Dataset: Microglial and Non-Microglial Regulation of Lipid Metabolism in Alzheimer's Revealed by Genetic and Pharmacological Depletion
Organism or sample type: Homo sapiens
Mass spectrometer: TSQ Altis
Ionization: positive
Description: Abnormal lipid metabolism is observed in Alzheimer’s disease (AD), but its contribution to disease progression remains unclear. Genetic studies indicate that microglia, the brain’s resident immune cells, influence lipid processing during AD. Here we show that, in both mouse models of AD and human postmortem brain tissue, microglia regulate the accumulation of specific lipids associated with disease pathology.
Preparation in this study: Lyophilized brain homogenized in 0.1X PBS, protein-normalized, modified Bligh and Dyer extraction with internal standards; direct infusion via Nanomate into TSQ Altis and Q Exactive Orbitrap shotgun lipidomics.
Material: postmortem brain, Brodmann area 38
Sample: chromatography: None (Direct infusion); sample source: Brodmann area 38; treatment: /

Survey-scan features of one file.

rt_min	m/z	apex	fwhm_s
0.72	836.5	3.0e6	39
0.72	970.6	2.6e6	39
0.72	892.5	2.1e6	40
0.72	860.6	1.7e6	41
0.72	874.5	1.7e6	40
0.72	861.6	1.5e6	39
0.72	888.6	1.4e6	40
0.72	969.5	1.4e6	39
0.72	998.6	1.3e6	39
0.72	895.5	1.3e6	40
0.72	928.6	1.3e6	39
0.72	897.5	1.3e6	40
0.72	984.6	1.1e6	40
0.72	881.6	1.1e6	38
0.72	859.6	1.1e6	44
0.72	858.5	1.1e6	47
0.72	857.5	1.1e6	40
0.72	923.6	1.1e6	39
0.72	901.5	1.0e6	45
0.72	886.6	9.7e5	43
0.72	906.6	9.4e5	41
0.72	956.6	9.3e5	40
0.72	907.5	9.1e5	40
0.72	983.6	8.4e5	41
0.72	954.5	7.5e5	39
0.72	952.5	7.4e5	39
0.72	937.6	7.4e5	41
0.72	967.6	7.1e5	40
0.72	932.7	7.0e5	49
0.72	981.6	6.3e5	40
0.72	988.6	6.1e5	44
0.72	966.6	6.1e5	44
0.72	960.6	5.9e5	52
0.72	979.5	5.1e5	41
0.72	975.6	4.9e5	41
0.72	992.7	4.2e5	39
0.72	990.1	3.2e5	47
0.73	562.3	2.5e7	38
0.73	613.5	2.4e7	39
0.73	525.4	2.3e7	39
0.73	545.3	2.0e7	38
0.73	501.3	1.9e7	39
0.73	657.5	1.9e7	39
0.73	529.4	1.6e7	39
0.73	573.4	1.6e7	38
0.73	544.3	1.6e7	39
0.73	593.3	1.5e7	39
0.73	701.5	1.3e7	39
0.73	572.4	1.2e7	38
0.73	617.4	1.0e7	38
0.73	589.4	1.0e7	39
0.73	745.6	9.4e6	39
0.73	598.3	9.1e6	39
0.73	577.2	8.6e6	39
0.73	507.3	8.1e6	39
0.73	517.3	7.6e6	39
0.73	621.4	7.3e6	39
0.73	524.3	7.2e6	39
0.73	661.5	7.0e6	39
0.73	541.4	7.0e6	39
0.73	565.3	6.8e6	39
0.73	760.6	6.7e6	294
0.73	732.4	6.6e6	39
0.73	509.3	6.3e6	39
0.73	579.3	6.2e6	39
0.73	705.5	6.2e6	39
0.73	580.3	6.2e6	38
0.73	599.3	6.1e6	39
0.73	654.3	6.1e6	40
0.73	629.5	6.0e6	38
0.73	685.3	6.0e6	40
0.73	561.3	6.0e6	38
0.73	615.5	5.8e6	39
0.73	513.3	5.5e6	39
0.73	601.4	5.5e6	40
0.73	627.4	5.5e6	39
0.73	677.5	5.3e6	39
0.73	559.3	5.3e6	39
0.73	789.6	5.2e6	48
0.73	523.2	5.2e6	12
0.73	673.5	5.2e6	39
0.73	607.4	4.9e6	39
0.73	591.4	4.7e6	38
0.73	605.4	4.7e6	39
0.73	671.5	4.7e6	39
0.73	571.4	4.6e6	47
0.73	508.3	4.5e6	39
0.73	656.4	4.5e6	39
0.73	539.3	4.4e6	39
0.73	512.3	4.3e6	39
0.73	612.4	4.2e6	39
0.73	528.3	4.2e6	39
0.73	597.3	4.2e6	39
0.73	581.3	4.1e6	39
0.73	734.5	4.1e6	53
0.73	669.4	4.0e6	39
0.73	537.3	4.0e6	39
0.73	674.5	4.0e6	40
0.73	765.6	4.0e6	49
0.73	568.4	3.9e6	39
0.73	749.5	3.9e6	39
0.73	721.5	3.9e6	39
0.73	521.3	3.9e6	3
0.73	628.5	3.9e6	38
0.73	582.3	3.8e6	39
0.73	782.6	3.8e6	52
0.73	717.5	3.8e6	39
0.73	534.3	3.7e6	39
0.73	543.3	3.7e6	39
0.73	611.4	3.6e6	39
0.73	634.5	3.6e6	39
0.73	540.3	3.5e6	39
0.73	626.4	3.4e6	40
0.73	586.4	3.4e6	39
0.73	715.5	3.3e6	39
0.73	592.4	3.3e6	39
0.73	737.6	3.3e6	49
0.73	682.5	3.2e6	48
0.73	553.3	3.1e6	38
0.73	649.4	3.1e6	40
0.73	532.3	3.0e6	40
0.73	695.5	3.0e6	48
0.73	625.4	3.0e6	40
0.73	675.5	3.0e6	41
0.73	533.3	3.0e6	39
0.73	700.5	3.0e6	43
0.73	810.6	2.9e6	52
0.73	692.5	2.9e6	48
0.73	653.4	2.9e6	40
0.73	587.4	2.9e6	39
0.73	687.4	2.9e6	39
0.73	557.3	2.8e6	38
0.73	511.3	2.8e6	39
0.73	643.4	2.8e6	39
0.73	713.5	2.8e6	40
0.73	744.6	2.8e6	39
0.73	693.5	2.8e6	46
0.73	667.3	2.8e6	39
0.73	552.3	2.7e6	38
0.73	793.6	2.7e6	49
0.73	752.6	2.7e6	49
0.73	833.6	2.7e6	39
0.73	535.3	2.7e6	40
0.73	554.4	2.7e6	39
0.73	800.6	2.6e6	47
0.73	567.3	2.6e6	39
0.73	774.6	2.6e6	48
0.73	639.4	2.6e6	39
0.73	603.4	2.6e6	40
0.73	758.6	2.6e6	50
0.73	516.3	2.6e6	40
0.73	610.4	2.6e6	39
0.73	519.3	2.6e6	4
0.73	651.4	2.6e6	46
0.73	623.4	2.6e6	39
0.73	714.4	2.5e6	39
0.73	576.3	2.5e6	39
0.73	772.5	2.5e6	41
0.73	522.2	2.5e6	39
0.73	668.4	2.5e6	39
0.73	759.6	2.4e6	42
0.73	635.4	2.4e6	39
0.73	637.4	2.4e6	44
0.73	555.3	2.4e6	39
0.73	556.4	2.3e6	39
0.73	769.6	2.3e6	49
0.73	838.6	2.3e6	39
0.73	689.4	2.3e6	40
0.73	780.6	2.3e6	49
0.73	679.5	2.3e6	48
0.73	712.5	2.3e6	48
0.73	620.4	2.2e6	39
0.73	696.5	2.2e6	47
0.73	663.5	2.2e6	40
0.73	558.4	2.2e6	39
0.73	786.6	2.2e6	53
0.73	711.4	2.1e6	49
0.73	754.6	2.1e6	49
0.73	691.4	2.1e6	40
0.73	723.5	2.1e6	50
0.73	688.5	2.1e6	39
0.73	731.5	2.1e6	41
0.73	536.3	2.1e6	40
0.73	549.3	2.1e6	38
0.73	697.5	2.1e6	40
0.73	604.4	2.0e6	39
0.73	730.4	2.0e6	39
0.73	784.6	2.0e6	49
0.73	787.6	2.0e6	49
0.73	588.4	2.0e6	40
0.73	770.6	2.0e6	49
0.73	710.4	2.0e6	40
0.73	803.6	1.9e6	47
0.73	930.8	1.9e6	48
0.73	817.6	1.9e6	49
0.73	665.4	1.9e6	40
0.73	664.4	1.9e6	40
0.73	756.5	1.9e6	49
0.73	699.4	1.9e6	3
0.73	684.4	1.9e6	39
